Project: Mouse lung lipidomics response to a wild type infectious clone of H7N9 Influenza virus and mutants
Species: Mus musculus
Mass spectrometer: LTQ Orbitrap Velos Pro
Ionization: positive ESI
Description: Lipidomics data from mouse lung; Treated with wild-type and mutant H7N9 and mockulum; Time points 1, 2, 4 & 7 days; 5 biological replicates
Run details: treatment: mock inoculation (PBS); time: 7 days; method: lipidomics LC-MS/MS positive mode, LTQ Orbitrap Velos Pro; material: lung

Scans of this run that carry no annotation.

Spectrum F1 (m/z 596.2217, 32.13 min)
#m/e	Rel. Int.
280.998	32
297.196	21
355.111	83
371.092	541
445.130	25
455.360	34
491.048	20
503.155	69
519.092	999
519.788	44
533.442	61
551.409	47
578.461	57
579.471	176

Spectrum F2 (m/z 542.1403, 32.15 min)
#m/e	Rel. Int.
297.216	68
407.225	97
437.386	137
461.419	136
479.415	338
482.402	152
484.369	78
486.234	125
495.162	138
497.457	380
507.406	513
523.566	76
524.533	671
525.304	999

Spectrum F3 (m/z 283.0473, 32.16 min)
#m/e	Rel. Int.
123.126	51
195.055	43
221.223	37
223.149	98
225.230	48
227.074	134
237.020	43
241.098	50
247.142	343
255.177	40
264.229	62
265.183	999
266.212	58
266.974	443

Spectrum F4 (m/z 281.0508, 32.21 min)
#m/e	Rel. Int.
105.069	82
151.093	71
165.148	56
168.979	57
199.154	47
207.073	106
221.030	74
225.097	47
245.116	274
249.018	47
262.280	71
263.178	999
264.300	94
265.030	59

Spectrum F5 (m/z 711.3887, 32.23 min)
#m/e	Rel. Int.
319.256	63
581.501	68
587.453	212
613.604	310
637.499	76
648.749	124
651.344	121
652.463	122
653.291	999
662.611	86
666.644	112
675.457	61
692.620	73
693.537	307

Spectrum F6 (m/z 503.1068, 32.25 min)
#m/e	Rel. Int.
147.065	81
149.045	999
167.055	189
221.084	187
236.090	24
239.095	81
281.051	702
299.061	830
326.966	101
341.018	138
344.976	420
359.028	174
415.036	411

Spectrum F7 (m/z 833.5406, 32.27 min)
#m/e	Rel. Int.
124.938	102
149.045	147
163.111	84
184.073	855
195.102	126
219.174	999
221.084	114
225.043	83
281.051	112
285.006	100
461.201	101
462.208	92
465.234	86
746.479	375

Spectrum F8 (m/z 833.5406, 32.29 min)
#m/e	Rel. Int.
207.952	88
219.193	81
355.077	170
356.114	131
627.657	79
648.549	285
649.653	370
736.620	108
746.565	371
747.546	999
760.520	90
770.625	136
774.664	84
815.755	108

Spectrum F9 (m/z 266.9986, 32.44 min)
#m/e	Rel. Int.
123.027	137
137.054	59
155.130	56
165.206	62
169.100	212
207.199	107
209.157	87
211.091	224
221.279	59
225.164	72
231.200	158
239.278	75
249.197	999
250.199	66

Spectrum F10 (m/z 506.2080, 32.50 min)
#m/e	Rel. Int.
155.186	141
251.135	182
281.070	155
281.988	241
283.074	237
284.014	193
341.380	145
371.058	568
418.243	136
443.189	154
461.298	999
488.395	330
489.458	271
490.107	637

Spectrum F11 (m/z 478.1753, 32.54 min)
#m/e	Rel. Int.
123.082	23
221.101	26
223.138	25
237.042	324
297.124	31
369.256	32
371.140	311
381.260	32
415.276	56
429.151	62
433.210	268
445.154	40
459.749	58
460.973	999

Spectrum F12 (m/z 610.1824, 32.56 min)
#m/e	Rel. Int.
149.045	153
167.055	32
221.084	277
225.042	24
239.094	128
266.998	41
281.051	153
285.009	286
299.061	187
344.977	47
355.069	999
400.984	112
415.036	90
418.994	65

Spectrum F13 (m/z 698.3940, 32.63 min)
#m/e	Rel. Int.
221.109	267
295.117	416
369.253	300
513.196	419
557.547	420
563.563	410
570.047	470
574.714	577
600.520	999
638.620	310
640.591	248
653.447	362
680.631	992
681.455	374

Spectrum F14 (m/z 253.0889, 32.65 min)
#m/e	Rel. Int.
123.097	80
139.115	46
141.028	51
151.190	48
165.193	41
193.088	185
194.961	758
197.242	117
207.219	116
210.931	942
217.104	214
225.176	62
235.155	999
235.964	83

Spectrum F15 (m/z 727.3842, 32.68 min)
#m/e	Rel. Int.
363.218	24
586.541	61
603.615	29
607.585	33
629.543	275
653.467	39
654.294	183
664.641	27
668.183	166
669.306	999
671.280	99
709.338	143
717.971	21

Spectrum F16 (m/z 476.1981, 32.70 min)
#m/e	Rel. Int.
221.074	55
295.155	47
369.151	219
413.297	30
416.176	20
431.326	24
443.158	54
458.163	147
459.176	999

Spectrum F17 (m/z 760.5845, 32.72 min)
#m/e	Rel. Int.
183.958	999
281.072	124
282.048	60
283.091	55
431.120	44
503.209	44
504.229	78
505.140	116
575.531	566
619.622	76
675.283	58
715.531	172
742.604	146
743.546	61

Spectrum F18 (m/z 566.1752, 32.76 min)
#m/e	Rel. Int.
223.113	63
281.092	128
297.106	83
299.120	59
371.105	58
371.989	76
466.851	65
478.189	84
503.244	169
506.544	62
521.087	999
547.980	187
548.669	241
549.947	106

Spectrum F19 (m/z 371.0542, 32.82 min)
#m/e	Rel. Int.
129.060	47
147.028	52
194.977	84
241.075	59
259.130	189
283.077	26
294.979	40
311.045	39
328.970	373
353.103	104
354.415	22
355.064	999
355.689	32

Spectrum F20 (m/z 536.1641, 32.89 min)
#m/e	Rel. Int.
147.065	37
149.045	463
167.055	102
221.084	129
223.063	108
239.094	54
281.051	835
299.062	999
326.965	53
341.018	117
344.976	156
359.028	151
415.036	592
503.106	80

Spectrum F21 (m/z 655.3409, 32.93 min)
#m/e	Rel. Int.
354.188	53
355.250	45
371.265	57
385.307	40
391.163	114
392.204	233
393.112	160
419.259	33
447.183	296
448.217	898
449.191	999
599.429	60
637.580	55
638.431	56

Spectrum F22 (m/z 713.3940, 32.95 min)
#m/e	Rel. Int.
465.234	169
481.376	156
493.377	144
496.405	141
572.694	140
615.600	402
625.414	132
650.736	151
653.411	187
654.541	122
655.530	999
668.414	125
695.490	584
704.474	188

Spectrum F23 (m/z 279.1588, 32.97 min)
#m/e	Rel. Int.
148.986	286
159.200	27
167.086	73
191.188	22
203.216	37
204.979	999
219.164	33
221.186	33
233.257	45
237.136	27
243.249	44
261.186	293

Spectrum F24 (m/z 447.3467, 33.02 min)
#m/e	Rel. Int.
117.010	999
147.020	586
147.116	162
149.023	736
165.031	101
189.031	232
245.093	458
259.013	338
329.308	84
335.042	183
343.015	127
361.021	175
361.097	93
391.106	446

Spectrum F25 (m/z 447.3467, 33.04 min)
#m/e	Rel. Int.
85.062	178
99.098	148
141.068	631
149.066	77
289.173	999
307.225	325
343.065	76
384.102	59
391.121	342
401.305	43
402.269	70
429.279	141
430.170	120
431.111	899

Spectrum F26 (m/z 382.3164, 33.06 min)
#m/e	Rel. Int.
103.055	999
175.112	645
284.353	27
322.293	58
323.069	28
324.383	30
330.376	26
334.036	25
337.175	276
338.078	52
346.369	62
347.394	40
364.271	457
365.325	78

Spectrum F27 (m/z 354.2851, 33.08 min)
#m/e	Rel. Int.
103.004	999
175.028	730
266.938	149
309.199	39
336.359	113
337.177	353

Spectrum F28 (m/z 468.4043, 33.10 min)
#m/e	Rel. Int.
135.009	911
383.174	21
391.414	287
405.295	77
408.285	22
423.307	999
432.370	29
450.288	140
451.324	157

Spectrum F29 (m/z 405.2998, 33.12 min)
#m/e	Rel. Int.
99.135	271
113.128	166
127.132	157
141.076	507
148.971	647
247.050	999
261.131	289
275.022	450
279.128	150
289.086	757
307.217	154
342.217	197
360.247	172
387.355	390

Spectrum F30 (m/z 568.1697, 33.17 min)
#m/e	Rel. Int.
281.195	151
283.127	105
371.102	136
459.443	84
487.542	206
505.463	721
510.396	205
519.171	428
522.764	584
523.462	999
532.327	116
549.683	161
550.496	348
551.417	296

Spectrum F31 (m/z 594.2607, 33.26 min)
#m/e	Rel. Int.
341.039	24
357.095	97
429.058	999
487.067	42
488.517	160
489.130	671
489.846	45
531.443	33
549.427	56
576.408	90
577.316	27

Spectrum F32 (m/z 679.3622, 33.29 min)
#m/e	Rel. Int.
371.321	400
383.207	192
411.423	177
490.212	201
517.426	199
546.288	336
585.415	172
606.475	999
619.393	387
621.573	572
635.396	275
660.871	305
661.648	785
662.666	197

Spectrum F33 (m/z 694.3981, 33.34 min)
#m/e	Rel. Int.
100.112	77
154.835	46
184.073	999
208.129	52
285.182	46
310.065	53
361.723	49
447.083	48
509.189	55
551.491	51
591.677	53
618.605	47
621.308	130
667.294	57

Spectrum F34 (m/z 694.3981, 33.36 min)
#m/e	Rel. Int.
184.034	306
505.392	135
509.471	398
551.632	734
613.549	171
621.432	999
622.439	189
631.503	333
636.417	151
648.810	105
649.597	181
675.552	205
676.531	430
677.492	240

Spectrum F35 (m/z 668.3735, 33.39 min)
#m/e	Rel. Int.
223.052	31
272.208	31
279.114	34
280.118	35
336.180	42
454.126	31
455.129	34
509.183	32
510.188	153
511.190	235
566.251	32
567.253	80
622.312	105
623.316	999

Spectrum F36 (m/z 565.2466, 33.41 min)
#m/e	Rel. Int.
215.106	41
241.147	41
271.173	101
279.046	56
335.132	169
453.120	69
509.176	999
509.908	38

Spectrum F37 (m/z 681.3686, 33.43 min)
#m/e	Rel. Int.
341.079	79
413.882	205
496.455	117
539.473	257
617.677	163
618.501	88
621.370	626
622.343	999
625.369	160
635.621	150
636.478	113
645.589	94
662.540	178
663.549	299

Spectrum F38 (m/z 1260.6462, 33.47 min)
#m/e	Rel. Int.
624.445	32
764.479	70
826.857	39
839.669	23
882.643	50
950.766	999
1022.670	50
1085.392	42
1114.759	33
1170.079	115
1171.404	31
1173.774	46
1228.748	101
1243.037	23

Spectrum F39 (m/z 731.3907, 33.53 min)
#m/e	Rel. Int.
107.103	20
125.000	31
184.073	999
185.077	56
219.172	51
481.281	187

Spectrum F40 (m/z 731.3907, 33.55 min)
#m/e	Rel. Int.
183.943	623
185.013	71
481.264	999
590.596	119
621.394	66
633.459	127
643.491	66
646.226	73
657.303	62
668.376	78
672.669	77
699.518	98
713.568	392
714.628	143

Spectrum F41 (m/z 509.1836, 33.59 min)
#m/e	Rel. Int.
223.134	266
241.125	27
279.195	165
297.213	33
397.166	111
453.173	999
453.989	123

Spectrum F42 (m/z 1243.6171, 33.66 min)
#m/e	Rel. Int.
435.108	29
453.107	26
565.309	37
621.413	470
622.423	999
623.313	619
624.718	40
639.600	43
785.379	67
959.153	29
1032.061	39
1058.894	30
1158.811	67
1201.599	63

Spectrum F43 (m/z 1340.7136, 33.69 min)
#m/e	Rel. Int.
367.763	112
614.289	79
660.347	199
719.319	999
720.389	972
737.258	51
1043.318	78
1055.806	72
1134.242	84
1150.556	169
1196.677	68
1318.578	169
1322.659	54
1323.722	53

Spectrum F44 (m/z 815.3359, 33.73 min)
#m/e	Rel. Int.
183.994	540
185.000	53
194.942	798
195.933	193
337.207	243
621.604	35
629.622	87
630.647	403
631.624	999
674.697	53
675.645	93
757.569	44
797.717	162
798.649	350

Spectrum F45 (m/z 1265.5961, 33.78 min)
#m/e	Rel. Int.
643.324	635
644.306	999
645.314	600

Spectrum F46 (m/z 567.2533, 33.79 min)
#m/e	Rel. Int.
215.143	200
216.146	213
223.051	352
224.054	292
271.205	208
272.208	235
273.211	271
279.113	214
280.118	193
378.093	238
379.096	223
455.128	361
511.190	639
567.253	999

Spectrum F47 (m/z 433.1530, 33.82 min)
#m/e	Rel. Int.
215.072	77
222.971	87
244.917	108
279.077	235
320.980	293
322.891	26
335.138	40
377.049	999
377.820	48
433.154	307

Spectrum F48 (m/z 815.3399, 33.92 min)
#m/e	Rel. Int.
116.968	259
125.000	38
184.073	999
185.077	71
195.036	688
207.998	25
630.552	45

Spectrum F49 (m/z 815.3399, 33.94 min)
#m/e	Rel. Int.
184.000	248
184.920	22
194.962	999
594.493	24
628.604	73
629.605	479
630.605	779
643.296	21
673.535	28
674.510	22
716.688	28
771.438	33
796.602	81
797.613	96

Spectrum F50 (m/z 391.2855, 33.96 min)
#m/e	Rel. Int.
113.114	329
148.972	999
167.003	195
233.153	20
261.042	192
279.146	935
373.425	65

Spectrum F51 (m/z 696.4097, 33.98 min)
#m/e	Rel. Int.
511.426	145
553.543	30
572.550	40
598.556	37
621.328	999
622.359	60
623.492	36
633.404	103
636.206	48
637.273	41
651.400	126
652.159	33
678.449	178
679.530	35

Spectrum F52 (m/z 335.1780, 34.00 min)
#m/e	Rel. Int.
159.075	21
205.029	42
213.108	69
215.094	73
222.996	185
231.158	23
243.148	371
249.089	21
271.187	373
277.121	105
279.078	999
281.095	95
305.089	30
317.275	56

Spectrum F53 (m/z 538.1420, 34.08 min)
#m/e	Rel. Int.
281.061	73
282.100	24
283.046	98
475.483	30
492.549	71
493.412	104
504.292	22
505.163	267
519.571	28
521.103	999

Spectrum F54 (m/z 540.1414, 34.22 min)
#m/e	Rel. Int.
283.079	123
285.094	57
435.248	54
459.402	101
477.417	383
479.409	65
480.515	70
481.904	47
494.572	67
495.465	197
507.170	274
521.779	120
522.576	252
523.221	999

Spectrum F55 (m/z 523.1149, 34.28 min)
#m/e	Rel. Int.
222.977	313
223.889	170
224.950	279
281.010	607
282.079	284
282.990	687
297.065	248
299.035	568
300.111	107
301.000	247
465.264	110
477.403	127
504.382	258
505.235	999

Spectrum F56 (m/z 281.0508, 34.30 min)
#m/e	Rel. Int.
125.116	42
179.147	35
193.112	35
197.165	32
207.174	53
221.145	347
223.236	41
235.220	112
237.185	53
239.192	38
245.183	153
253.137	37
263.202	999
264.232	83

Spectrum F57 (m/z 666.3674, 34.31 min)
#m/e	Rel. Int.
215.143	30
223.052	47
271.206	72
279.114	90
335.177	94
433.154	64
453.122	84
509.184	390
565.247	127
621.310	999

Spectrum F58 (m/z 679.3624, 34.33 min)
#m/e	Rel. Int.
351.198	245
441.879	193
485.276	202
486.558	202
494.431	340
554.501	225
559.342	249
602.280	191
603.340	296
613.926	204
627.807	287
660.658	422
661.654	999
662.417	443

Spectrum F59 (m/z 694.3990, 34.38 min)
#m/e	Rel. Int.
183.974	589
341.186	144
501.855	164
509.435	359
551.570	616
596.417	138
613.522	186
621.386	214
631.552	526
634.503	183
648.596	144
649.557	506
676.572	999
677.693	291

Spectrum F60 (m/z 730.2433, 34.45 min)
#m/e	Rel. Int.
183.980	59
206.912	68
222.968	179
281.033	101
297.016	132
341.010	57
354.990	387
371.056	598
429.060	846
445.028	999
519.027	73
651.032	77
667.103	395
712.490	55

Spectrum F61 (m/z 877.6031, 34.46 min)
#m/e	Rel. Int.
163.112	113
184.073	79
207.174	35
219.174	999
336.191	611
346.176	26
364.186	238
396.213	44
442.234	22
470.229	61
498.294	80
526.293	21
554.358	92
660.396	27

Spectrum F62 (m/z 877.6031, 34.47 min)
#m/e	Rel. Int.
219.168	272
336.268	77
364.201	276
396.185	374
470.253	627
526.425	94
558.379	309
576.297	999
614.453	110
632.357	478
660.466	69
688.456	245
772.512	154
791.624	72

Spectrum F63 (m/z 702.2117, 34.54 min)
#m/e	Rel. Int.
222.977	299
281.054	160
297.147	115
315.059	82
355.104	304
371.078	611
429.048	657
445.079	998
519.104	130
651.321	91
666.585	191
667.268	999
684.502	88
685.283	187

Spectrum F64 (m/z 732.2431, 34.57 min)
#m/e	Rel. Int.
184.072	470
223.008	207
355.112	279
357.029	345
371.208	402
372.084	214
373.043	432
429.142	485
430.105	377
431.107	807
445.191	534
446.163	481
447.175	999
669.162	898

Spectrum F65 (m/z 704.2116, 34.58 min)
#m/e	Rel. Int.
184.086	277
297.190	121
371.181	194
372.185	122
373.088	362
430.154	162
431.175	456
445.283	251
446.198	220
447.196	746
653.149	140
668.410	174
669.280	999
686.652	144

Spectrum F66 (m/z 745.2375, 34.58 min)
#m/e	Rel. Int.
184.037	999
481.168	194
555.507	257
560.732	259
603.636	392
604.635	837
647.512	659
660.330	183
663.105	197
681.628	255
700.143	202
715.417	180
727.676	260
728.784	204

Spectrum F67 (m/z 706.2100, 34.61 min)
#m/e	Rel. Int.
184.025	999
372.976	84
429.061	48
431.225	80
433.145	110
446.123	53
447.219	108
448.232	116
449.248	67
521.511	51
523.349	45
646.498	56
671.102	393
688.505	215

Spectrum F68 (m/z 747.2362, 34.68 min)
#m/e	Rel. Int.
184.039	999
185.152	67
311.284	49
372.188	67
463.340	65
561.667	42
563.483	55
606.751	144
641.485	50
649.626	114
659.578	52
728.649	78
729.656	138
730.402	93

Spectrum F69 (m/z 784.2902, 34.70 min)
#m/e	Rel. Int.
183.965	636
185.016	81
208.010	106
364.289	93
421.278	130
577.660	80
599.549	999
643.586	176
686.416	128
697.606	85
724.619	230
725.648	178
748.370	75
766.584	254

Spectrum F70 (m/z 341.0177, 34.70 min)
#m/e	Rel. Int.
91.057	10
324.986	378
341.018	999

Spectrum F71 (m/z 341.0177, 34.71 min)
#m/e	Rel. Int.
281.181	129
282.231	52
283.226	52
284.285	42
295.289	72
296.257	38
299.197	104
304.279	40
305.370	369
322.321	174
323.278	999
324.361	235
324.986	812
326.040	249

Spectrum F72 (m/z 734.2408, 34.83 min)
#m/e	Rel. Int.
183.965	999
357.015	203
373.065	351
430.127	142
431.120	667
432.117	258
433.054	458
446.091	193
447.052	462
448.089	408
449.147	419
655.069	144
670.473	203
671.181	574

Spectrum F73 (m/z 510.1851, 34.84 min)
#m/e	Rel. Int.
237.055	135
238.030	54
239.082	120
461.097	999
461.726	45

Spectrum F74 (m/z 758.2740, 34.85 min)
#m/e	Rel. Int.
184.004	999
184.775	43
281.023	298
341.235	48
415.154	32
429.068	205
503.140	385
573.713	31
617.555	110
697.363	34
698.568	187
699.594	88
739.747	40
740.535	104

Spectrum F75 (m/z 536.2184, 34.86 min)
#m/e	Rel. Int.
147.066	40
149.045	587
167.055	102
221.084	107
223.063	120
225.043	44
239.095	51
281.051	789
299.062	999
326.967	66
341.018	112
344.976	208
359.029	153
415.036	445

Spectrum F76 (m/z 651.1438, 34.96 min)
#m/e	Rel. Int.
185.169	216
221.102	215
237.204	243
293.337	229
341.339	983
367.385	264
445.233	509
563.558	220
591.565	313
593.500	222
595.496	416
605.536	250
632.718	487
633.562	999

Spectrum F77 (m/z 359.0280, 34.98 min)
#m/e	Rel. Int.
141.147	143
159.195	143
257.217	182
269.031	355
269.977	169
271.117	501
285.136	150
299.196	190
314.235	602
315.057	172
323.215	247
327.078	132
341.238	999
342.087	210

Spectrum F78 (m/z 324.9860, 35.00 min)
#m/e	Rel. Int.
163.199	53
209.151	55
219.272	60
223.213	61
257.263	56
264.244	68
265.155	153
279.311	253
281.272	78
283.240	57
289.300	183
306.238	177
307.305	999
308.191	129

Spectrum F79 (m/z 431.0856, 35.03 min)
#m/e	Rel. Int.
318.902	73
320.918	121
341.033	160
342.037	164
343.031	999
361.092	22
413.365	21

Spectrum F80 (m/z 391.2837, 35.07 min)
#m/e	Rel. Int.
113.099	349
148.981	999
166.990	174
261.046	220
279.140	955
373.338	64

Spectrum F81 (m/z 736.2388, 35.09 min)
#m/e	Rel. Int.
183.978	999
185.011	228
373.131	193
374.050	182
432.170	132
433.095	265
434.114	120
435.150	148
448.151	139
449.076	258
450.283	155
551.515	141
672.297	122
673.137	306

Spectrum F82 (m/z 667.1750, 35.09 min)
#m/e	Rel. Int.
90.996	44
150.066	47
324.743	60
432.315	53
509.190	63
510.187	190
511.189	293
556.167	47
567.249	67
617.706	51
622.313	128
623.317	999
627.836	55
628.363	62

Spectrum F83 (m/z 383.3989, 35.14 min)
#m/e	Rel. Int.
103.093	460
104.117	242
135.064	166
161.142	211
175.084	260
176.106	168
247.148	290
301.312	180
323.316	360
327.080	189
337.318	170
338.319	352
365.354	999
366.412	225

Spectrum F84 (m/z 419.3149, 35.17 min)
#m/e	Rel. Int.
71.097	116
85.113	204
113.042	126
127.049	657
141.032	138
148.924	95
261.153	219
275.098	999
279.156	60
289.058	238
293.116	245
307.135	56
401.410	29

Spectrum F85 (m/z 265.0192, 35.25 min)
#m/e	Rel. Int.
109.082	77
149.051	70
151.073	75
163.111	74
181.138	68
187.016	61
193.189	81
205.189	116
207.088	87
209.173	62
219.189	54
229.204	82
237.301	54
247.206	999

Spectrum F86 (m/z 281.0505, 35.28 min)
#m/e	Rel. Int.
104.974	49
123.115	80
163.107	56
207.147	36
221.131	362
223.158	61
235.160	87
237.005	57
239.193	46
245.152	183
246.208	39
253.219	47
263.140	999
264.253	96

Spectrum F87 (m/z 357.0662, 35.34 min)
#m/e	Rel. Int.
267.000	36
267.999	21
268.995	190
270.975	47
285.009	237
286.010	155
287.006	999
341.036	21
357.067	494

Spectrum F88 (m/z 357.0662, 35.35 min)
#m/e	Rel. Int.
113.077	111
115.090	449
133.039	140
227.152	114
245.154	999
266.961	284
268.014	144
268.996	988
270.041	81
287.021	67
297.171	155
312.256	286
339.124	223
341.198	131

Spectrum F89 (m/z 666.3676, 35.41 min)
#m/e	Rel. Int.
215.143	26
223.051	43
271.205	69
279.114	94
335.177	99
433.154	61
453.122	77
509.184	394
565.248	123
621.309	999

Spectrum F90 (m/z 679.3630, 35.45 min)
#m/e	Rel. Int.
184.065	205
317.182	104
318.251	157
485.363	96
493.532	95
602.555	236
616.353	152
618.457	95
619.528	249
621.470	106
623.581	100
634.599	152
661.505	999
662.454	354

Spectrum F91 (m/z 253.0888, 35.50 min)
#m/e	Rel. Int.
123.052	52
147.081	51
151.088	73
169.014	85
193.096	163
194.986	723
196.080	49
197.176	79
207.210	89
208.936	52
210.971	828
217.271	224
235.108	999
236.054	51
